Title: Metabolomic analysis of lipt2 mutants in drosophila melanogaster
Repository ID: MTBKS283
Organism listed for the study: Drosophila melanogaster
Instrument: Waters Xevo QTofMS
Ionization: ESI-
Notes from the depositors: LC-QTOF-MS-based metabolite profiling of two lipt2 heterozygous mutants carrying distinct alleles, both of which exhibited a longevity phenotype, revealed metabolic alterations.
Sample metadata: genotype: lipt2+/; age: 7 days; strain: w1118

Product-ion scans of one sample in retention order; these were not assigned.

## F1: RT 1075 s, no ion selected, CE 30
360.9875/500|318.3021/250|313.2421/250|307.7354/250|300.7577/250|291.0193/250|286.8481/250|285.8940/250|274.3395/250|273.1437/250|
232.9166/500|230.3698/250|229.6769/250|225.2166/500|211.2951/250|209.6859/250|202.9898/750|196.3539/250|177.5323/250|177.3130/250|
174.9909/1000|173.9564/500|173.4175/250|171.2451/250|163.3409/250|162.5478/250|161.6681/250|160.9814/750|159.6990/250|156.9842/1000|
155.4414/250|149.0429/500|147.2757/250|127.0061/750|59.0234/500|59.0094/1000

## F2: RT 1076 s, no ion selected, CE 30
374.9701/167|373.2777/167|369.8319/167|367.5808/167|362.3229/167|361.9725/167|361.1901/167|321.4994/167|299.4077/167|251.3814/167|
240.9774/333|233.4292/167|232.6168/167|224.4894/167|219.6804/167|217.0032/1000|216.2919/167|210.3565/167|202.9879/333|185.5619/167|
178.5477/167|174.8353/333|173.0084/333|172.8459/500|165.5930/167|156.9842/667|153.2910/167|145.9745/333|141.0171/500|134.3755/333|
126.9989/333|102.9617/500|97.9250/333|97.8938/333|78.9654/333|59.0152/1000

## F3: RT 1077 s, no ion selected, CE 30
548.7505/250|351.0908/125|350.3683/125|347.9736/125|337.8090/125|330.9582/125|325.8331/125|324.9298/125|318.8894/125|316.8329/125|
314.9177/125|310.9132/125|307.1353/125|296.3873/125|280.6765/125|279.4032/125|230.9665/250|201.4778/125|201.3698/125|189.5909/125|
188.4401/125|180.6033/125|179.5657/125|175.5278/125|173.0170/250|160.9951/250|157.5909/125|156.9701/250|153.7073/125|153.6522/125|
142.2188/125|138.4413/125|112.9857/625|102.9580/375|78.9571/250|59.0144/1000

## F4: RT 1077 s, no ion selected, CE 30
354.9772/83|354.6764/83|352.8411/83|330.0697/83|322.9217/83|317.9390/83|300.2950/83|294.1427/83|279.3399/83|272.8712/83|
266.2094/83|217.0023/333|202.9840/250|174.9905/167|173.0170/167|172.8336/250|168.4774/83|168.3044/83|167.5895/83|167.2779/83|
163.4058/83|162.3944/83|160.7583/83|156.9785/167|156.7246/83|150.2062/83|148.6252/83|146.2696/83|136.7161/83|136.3383/83|
131.3219/83|129.5263/83|127.0030/167|118.9156/167|112.9836/250|59.0148/1000

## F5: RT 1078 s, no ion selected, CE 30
588.8443/258|406.2647/129|402.0725/129|396.8495/129|395.9685/129|388.9961/129|373.2182/129|367.3493/129|365.8922/129|364.9107/129|
348.1640/129|216.9940/386|211.3972/129|198.5103/129|194.6346/129|186.2877/129|182.8643/258|182.3799/129|175.3512/129|174.9990/258|
172.6669/129|172.5421/129|170.8394/258|166.6881/129|163.5192/129|160.4291/129|157.2410/129|156.9767/773|155.5206/129|137.7336/129|
133.7596/129|128.9712/258|114.9906/258|112.9836/258|104.9504/258|59.0160/1000

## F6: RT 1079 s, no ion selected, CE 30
823.6003/222|582.3384/222|558.8704/222|477.8449/222|358.0774/111|353.7829/111|310.8898/222|284.4166/111|280.6656/111|268.6365/111|
261.3607/111|237.5067/111|232.6852/111|232.5157/222|229.3413/111|226.6794/111|216.9977/570|207.6983/111|205.2841/111|202.9979/556|
188.9668/333|187.3708/111|180.6890/111|178.6663/111|176.7478/111|175.0120/333|173.0149/333|158.9267/222|141.0250/333|126.9883/222|
119.0294/222|112.9769/222|92.9337/222|65.0437/111|61.0274/111|59.0182/1000

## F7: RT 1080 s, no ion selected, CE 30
404.8357/222|335.3319/111|324.8947/111|309.8406/111|307.6797/111|240.9917/222|222.6971/111|218.6197/111|217.0094/444|212.6152/111|
208.6678/111|203.5979/111|202.9922/222|202.9112/222|197.6443/111|186.3051/111|185.5182/111|181.2774/111|177.3552/111|175.3509/111|
174.9823/222|173.5258/111|173.0252/333|172.9833/222|172.5334/111|162.9155/222|162.4910/111|160.3563/111|156.9824/222|141.0302/222|
136.8790/222|126.9910/333|112.9870/333|102.9531/222|60.0159/222|59.0173/1000

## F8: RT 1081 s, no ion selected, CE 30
558.8901/222|373.7431/111|355.3117/111|350.9251/111|342.8731/111|338.4026/111|335.9825/111|332.8622/111|331.0497/111|329.8162/111|
327.8517/111|225.4686/111|220.6875/111|217.3279/111|216.9988/667|215.5744/111|208.3383/111|203.3631/111|203.0014/222|193.2663/111|
174.9945/333|174.8397/222|173.0042/222|171.4024/111|165.2584/111|163.2274/111|160.4048/111|158.9997/333|158.4272/111|158.2917/111|
156.9809/556|135.5914/111|132.9795/333|127.0063/333|112.9801/222|59.0188/1000

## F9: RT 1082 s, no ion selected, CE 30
638.7477/125|294.6744/62|292.8278/62|288.3331/62|286.9564/62|285.3797/62|280.3263/62|276.8446/62|275.1380/62|271.3025/62|
270.9895/62|268.2928/62|238.4652/62|232.6066/62|217.0005/438|207.4612/62|202.9999/250|201.0234/125|191.4281/62|175.9477/125|
174.9611/125|174.4708/62|173.7015/62|172.7414/62|164.9245/125|159.7948/62|156.9930/250|152.3345/62|150.9723/125|148.7255/62|
144.0010/125|138.8703/125|127.0063/188|112.9837/312|78.9600/250|59.0153/1000

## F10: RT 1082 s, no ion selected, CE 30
360.9624/157|345.1658/78|336.8774/78|325.9241/78|317.2838/78|301.7918/78|298.8921/78|283.2525/78|278.8943/78|271.1989/78|
269.8734/78|217.0028/313|202.9787/157|200.4260/78|193.3098/78|178.9464/157|176.5201/78|174.9963/235|173.7265/78|173.0165/235|
170.8511/157|167.5318/78|167.3680/78|163.4543/78|162.4503/78|161.5467/78|158.9846/235|150.2214/78|149.2208/78|148.2310/78|
147.5911/78|141.0115/235|133.4442/78|127.0093/157|126.5917/78|59.0138/1000

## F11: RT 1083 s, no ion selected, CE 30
480.7476/157|336.9697/78|335.7031/78|334.9135/78|333.3156/78|328.1138/78|321.0677/78|306.0794/78|284.9469/157|217.0074/392|
216.6282/78|202.9760/313|180.8549/157|179.5400/78|175.5109/78|174.9902/157|173.0125/157|172.6252/78|170.8261/157|170.2261/78|
165.4461/78|162.5637/78|161.2809/78|160.9707/157|158.9984/157|156.9839/313|156.6133/78|148.7873/78|148.4781/78|146.7836/78|
142.2412/78|134.5157/78|128.5393/78|118.9135/537|112.9899/313|59.0122/1000

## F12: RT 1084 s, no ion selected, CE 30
338.7181/111|318.1096/111|313.0746/111|304.8937/111|301.9253/111|299.1556/111|298.8807/111|298.7592/111|293.9459/111|216.9939/333|
185.2764/111|174.9987/222|173.0213/444|172.8393/333|170.5240/111|164.6640/111|160.5733/111|160.2358/111|157.3042/111|156.9826/222|
156.7323/111|156.4863/111|151.2332/111|146.4379/111|143.3625/111|142.3244/111|141.0168/333|127.2059/111|127.0027/222|120.2185/111|
118.9186/333|118.7632/111|112.9801/222|102.9659/222|61.0218/222|59.0182/1000

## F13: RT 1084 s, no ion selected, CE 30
558.9257/157|353.7830/78|351.9725/78|344.7302/78|332.9095/78|328.8730/78|301.8031/78|298.8807/78|297.8078/78|289.0647/78|
282.7186/78|241.5189/78|222.5743/78|217.3930/78|217.0015/627|190.6217/78|180.5100/78|174.9927/235|172.3334/78|168.8392/157|
158.9863/235|158.6988/78|156.9840/458|156.4782/78|141.3730/78|141.0225/157|138.7918/78|138.2173/78|127.8000/78|116.7337/78|
114.4707/78|113.7529/78|112.9833/157|111.0206/157|102.9532/157|59.0145/1000

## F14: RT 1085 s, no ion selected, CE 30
642.8865/182|433.8741/91|425.3470/91|414.8604/91|409.1085/91|404.7713/91|398.1400/91|392.8939/91|380.8376/91|216.9964/545|
202.9884/364|178.8652/182|175.4938/91|174.9819/182|173.0124/182|170.8388/364|169.7219/91|167.3434/91|166.6305/91|164.7616/91|
159.4023/91|159.0026/182|157.5587/91|156.9807/531|144.2977/91|141.0247/273|139.5622/91|139.3077/91|135.3773/91|130.6033/91|
124.3477/91|119.5313/91|118.9326/364|102.9593/182|60.4538/182|59.0139/1000

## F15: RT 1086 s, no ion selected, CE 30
397.9882/143|392.4561/143|389.4229/143|386.8864/143|348.8524/143|348.0707/143|345.8274/143|283.5074/286|267.9139/286|217.0052/1000|
216.6364/143|204.5940/143|203.6885/143|202.9790/571|200.3632/143|196.6295/143|174.9902/286|174.8310/286|166.5324/143|160.4048/143|
158.4114/143|156.9863/1000|152.7184/143|146.5378/143|138.2695/143|133.5468/143|132.9468/286|128.9486/286|118.9152/286|112.9900/286|
107.6302/143|105.2691/143|102.9531/286|102.3942/143|98.9844/286|59.0160/857

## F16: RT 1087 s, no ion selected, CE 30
544.6902/111|416.4106/56|414.9492/56|405.9464/56|398.9628/56|390.9243/56|387.4600/56|365.1414/56|232.4814/56|218.6945/56|
217.7022/56|216.9821/111|214.3196/56|205.7106/56|202.9867/278|192.3767/56|186.5644/56|186.2617/56|175.0029/111|173.0210/111|
170.8221/111|169.3421/56|168.8432/111|168.7816/56|160.4847/56|156.9824/167|155.5991/56|150.6958/56|149.4997/56|129.9789/167|
119.0428/111|77.5126/111|71.0024/111|67.9169/111|60.0210/111|59.0115/1000

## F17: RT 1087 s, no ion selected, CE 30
443.6756/125|441.9121/125|438.0961/125|432.8832/125|432.7248/125|430.3418/125|407.9546/125|386.8359/125|360.9439/250|332.9274/250|
217.0060/500|214.4403/125|213.4572/125|208.7411/125|202.9876/250|202.6132/125|201.5135/125|199.6638/125|195.7327/125|194.4218/125|
187.4752/125|186.5992/125|184.9706/250|180.9576/250|180.4926/125|174.9952/500|174.2865/125|173.0077/625|170.8302/375|167.3022/125|
165.3973/125|164.2819/125|156.9826/250|118.9257/375|60.0137/250|59.0147/1000

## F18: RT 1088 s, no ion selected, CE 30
397.0663/120|380.9482/120|369.8321/120|358.0284/120|349.3710/120|337.9491/120|332.9095/120|328.2870/120|328.1839/120|280.8508/239|
233.4006/120|224.3463/120|221.3653/120|217.0150/239|215.6393/120|213.5132/120|211.5169/120|206.6855/120|202.9922/598|200.3366/120|
194.3246/120|187.4581/120|181.4138/120|178.7674/120|176.6209/120|175.4098/120|174.9841/717|173.0170/359|146.7758/120|142.9639/239|
141.0186/359|118.9152/239|112.9836/359|94.9272/239|60.0210/239|59.0173/1000

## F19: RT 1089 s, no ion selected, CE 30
702.8294/205|307.7454/102|304.1434/102|300.9449/102|299.2747/102|288.1825/102|283.7320/102|281.9522/102|276.0222/102|274.0035/102|
270.9571/102|270.8904/205|258.4775/102|254.4063/102|249.4362/102|238.4448/102|237.4275/102|217.0046/607|214.3196/102|211.6180/102|
211.5350/102|191.3495/102|188.9497/205|182.8602/205|181.6187/102|167.5730/102|164.7048/102|161.5387/102|159.0182/307|156.9782/205|
147.2601/102|146.6761/102|118.9118/205|104.9570/205|102.9480/307|59.0175/1000

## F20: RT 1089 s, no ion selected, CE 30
670.7735/133|558.9196/133|368.1950/133|356.9613/67|353.2822/67|353.0790/67|330.9701/67|328.0457/67|314.9178/67|314.3545/67|
301.4279/67|253.4457/67|250.4277/67|233.4877/67|229.7249/67|216.9900/267|210.6788/67|210.2734/67|202.9807/200|191.6211/67|
188.7102/67|185.5789/67|184.9617/133|175.0074/133|173.0202/267|170.5403/67|168.9139/133|165.2502/67|164.2171/67|160.2681/67|
159.0022/133|157.6465/67|156.9836/333|102.9627/200|92.9334/133|59.0156/1000

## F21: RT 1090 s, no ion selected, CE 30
558.7792/216|360.9749/108|360.9254/108|355.3935/108|336.9935/108|333.1048/108|332.8860/108|330.1384/108|318.9126/216|318.0289/108|
314.9502/108|277.1081/216|222.6035/108|221.5729/108|218.6197/108|217.4121/108|217.0103/324|202.9876/216|192.7195/108|182.4916/108|
178.8652/216|176.7223/108|164.9367/216|160.2762/108|158.2439/108|156.9782/334|152.5615/108|151.4751/108|147.7220/108|144.9725/216|
142.9680/216|141.0225/216|135.5987/108|132.3917/108|130.2847/108|59.0115/1000

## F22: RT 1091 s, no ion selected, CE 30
375.3750/71|375.2035/71|375.0200/71|371.9315/71|362.3590/71|350.8494/143|340.9394/71|334.8451/71|330.0580/71|324.1185/71|
219.6802/71|216.9917/295|210.2734/71|207.7168/71|207.5789/71|202.9982/286|202.6855/71|194.4218/71|191.3229/143|175.0153/143|
174.9753/208|173.0085/143|171.3697/71|167.6384/71|166.4913/71|158.9865/143|157.5825/71|156.9852/346|153.4633/71|143.5372/71|
143.2334/71|142.3396/71|120.9392/143|114.9701/143|112.9828/428|59.0125/1000

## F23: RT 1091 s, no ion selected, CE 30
368.0542/91|360.8057/91|360.4209/91|353.7101/91|349.7157/91|346.9466/91|344.9662/91|344.8592/91|267.3807/91|255.0081/182|
240.3972/91|226.5271/91|220.9977/182|217.0034/364|213.7353/91|209.5113/91|190.4903/91|177.2708/91|174.9910/273|174.3871/91|
172.7749/91|170.3915/91|168.8761/182|167.5647/91|165.5356/91|165.3644/91|159.6668/91|156.9723/273|147.7606/91|146.9179/182|
141.0190/182|127.0093/182|118.9128/364|112.9801/273|102.9564/182|59.0151/1000

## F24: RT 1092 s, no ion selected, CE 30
908.5602/222|472.5036/111|467.8727/111|464.9139/111|462.1162/111|461.5291/111|460.9583/111|448.1454/111|437.4591/111|437.3265/111|
422.3295/111|406.7891/111|212.9484/222|202.9837/667|198.4561/111|195.7063/111|195.4312/111|193.2571/111|188.4312/111|186.3399/111|
183.6581/111|182.2860/111|174.9904/401|174.6799/111|174.3033/111|173.0170/333|172.5833/111|163.5836/111|158.6667/111|156.9716/444|
155.3937/111|141.0187/222|137.6737/111|132.9872/222|118.9188/222|59.0129/1000

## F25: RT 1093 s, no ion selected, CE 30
361.1060/250|360.7571/250|354.1418/250|353.4006/250|352.9966/250|350.9141/250|336.9246/250|336.1906/250|334.0088/250|318.9912/250|
317.8604/250|240.9723/500|206.6940/250|204.6033/250|202.9876/500|194.3073/250|189.7299/250|188.9755/750|174.6721/250|173.0210/500|
170.6153/250|170.5156/250|164.4886/500|163.2838/250|161.6031/250|160.7661/250|160.3403/250|156.9744/500|151.3970/250|142.9714/500|
142.4229/250|140.6278/250|118.9188/500|116.9731/500|102.9593/750|59.0135/1000

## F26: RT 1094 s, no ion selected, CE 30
338.9394/77|338.6602/77|328.8846/77|326.6580/77|303.9980/77|286.8061/77|280.9196/77|275.9483/77|270.8849/77|263.7224/77|
235.9503/154|217.5903/77|217.0076/231|211.4339/77|205.9612/154|202.6493/77|199.6996/77|190.5695/77|182.4485/77|180.8630/154|
180.3653/77|179.0470/154|172.8208/154|158.5631/77|156.9809/385|153.4478/77|147.5833/77|147.4987/77|143.5295/77|135.6061/77|
127.3203/77|127.0027/154|116.9731/154|112.9866/308|99.4045/154|59.0158/1000

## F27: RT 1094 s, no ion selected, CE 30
342.8670/167|327.9075/83|327.2984/83|319.9777/83|318.9577/83|318.9010/83|315.7839/83|315.0631/83|314.8951/83|308.8929/83|
306.9236/83|257.8915/167|221.4222/83|219.1350/167|217.5061/83|217.0072/333|215.6393/83|206.5575/83|205.5652/83|204.7484/83|
203.3176/83|194.4491/83|193.2744/83|190.7532/83|179.7266/83|179.5400/83|177.5407/83|174.9892/250|170.8349/167|170.4575/83|
156.9704/167|142.9627/250|112.9913/250|102.9369/167|61.8071/167|59.0163/1000

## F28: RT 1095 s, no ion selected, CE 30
546.7227/91|405.7026/91|398.8859/91|387.7973/91|379.2921/91|378.8971/91|375.9784/91|354.6543/91|350.7011/91|349.0176/91|
348.7916/91|347.1183/182|344.8137/91|343.1308/91|243.5928/91|234.4874/91|227.4528/91|219.3790/91|217.0068/455|203.3994/91|
202.9925/273|193.4510/91|174.9819/182|160.2440/91|158.9921/273|156.9698/182|156.2960/91|154.2263/91|153.2987/91|146.6222/91|
146.2232/91|144.2216/91|142.2639/91|136.4342/91|102.9628/182|59.0155/1000

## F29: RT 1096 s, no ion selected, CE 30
584.8614/143|527.9980/143|383.0172/71|380.9230/71|364.9601/71|362.8679/71|354.2111/71|342.8850/71|337.6930/71|335.7832/71|
326.9546/71|299.6909/71|294.9364/143|217.0058/428|202.9884/286|201.4323/71|201.3521/71|198.6798/71|197.7157/71|197.5107/71|
183.4777/71|175.7544/71|174.9902/143|171.4024/71|163.5676/71|160.6215/71|159.7630/71|159.4186/71|158.9904/214|158.9185/143|
156.9753/286|154.3049/71|139.3153/143|118.9152/143|59.3209/143|59.0180/1000

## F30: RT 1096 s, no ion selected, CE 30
327.1731/81|319.6720/81|318.8554/81|311.2699/81|310.9246/81|306.9808/81|304.6855/81|227.7119/81|217.0076/242|216.9730/161|
211.5990/81|204.6665/81|201.7113/81|188.9670/161|178.8615/161|178.4714/81|174.5962/81|173.0194/242|169.4163/81|168.7569/81|
165.5766/81|164.5908/81|159.4585/81|158.9966/302|156.9818/403|149.3990/81|141.0152/161|135.3404/81|133.3344/81|129.8147/81|
123.1522/161|118.9290/323|112.9887/323|102.9593/161|86.9277/161|59.0144/1000
